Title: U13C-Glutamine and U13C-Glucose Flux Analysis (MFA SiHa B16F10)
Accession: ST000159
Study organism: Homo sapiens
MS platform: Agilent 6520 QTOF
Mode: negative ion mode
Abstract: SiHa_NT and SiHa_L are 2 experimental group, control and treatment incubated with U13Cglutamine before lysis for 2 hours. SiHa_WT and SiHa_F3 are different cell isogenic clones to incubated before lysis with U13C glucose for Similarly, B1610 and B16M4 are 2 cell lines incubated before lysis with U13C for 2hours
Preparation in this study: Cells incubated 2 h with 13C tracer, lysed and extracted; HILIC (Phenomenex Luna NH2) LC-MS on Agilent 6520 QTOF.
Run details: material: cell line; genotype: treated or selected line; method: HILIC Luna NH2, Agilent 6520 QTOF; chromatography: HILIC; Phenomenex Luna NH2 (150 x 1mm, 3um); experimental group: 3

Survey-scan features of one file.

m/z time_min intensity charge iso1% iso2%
662.237 6.08 1.4e3 - - -
229.130 6.09 4.6e3 - - -
789.582 6.11 3.3e3 - - -
442.192 6.11 1.2e3 - - -
416.144 6.13 2.5e3 - - -
334.118 6.13 2.0e3 - - -
204.081 6.13 1.7e3 - - -
741.525 6.14 1.8e3 1 48 -
167.067 6.14 1.5e3 - - -
740.522 6.19 3.7e3 - - -
604.334 6.21 2.9e3 - - -
830.591 6.21 2.8e3 - - -
174.956 6.21 2.3e3 - - -
621.303 6.21 1.8e3 - - -
832.582 6.21 1.3e3 - - -
672.496 6.23 3.7e3 - - -
289.099 6.23 2.0e3 - - -
982.999 6.24 2.1e3 - - -
167.064 6.24 1.6e3 - - -
141.016 6.24 1.6e3 - - -
802.590 6.24 1.3e3 - - -
171.136 6.24 1.3e3 - - -
165.066 6.26 2.8e3 - - -
831.595 6.26 1.5e3 - - -
291.104 6.28 1.3e3 - - -
127.051 6.28 1.2e3 - - -
610.352 6.28 1.2e3 - - -
465.166 6.29 1.7e3 - - -
334.131 6.29 1.6e3 - - -
345.136 6.31 2.6e3 - - -
673.497 6.31 1.8e3 - - -
608.345 6.31 1.3e3 - - -
606.338 6.31 1.3e3 - - -
392.291 6.33 1.2e3 - - -
764.554 6.34 3.9e3 1 46 -
619.288 6.34 3.8e3 1 34 -
774.543 6.34 3.1e3 - - -
120.040 6.34 1.5e3 - - -
413.169 6.36 1.6e3 - - -
249.036 6.38 2.0e3 - - -
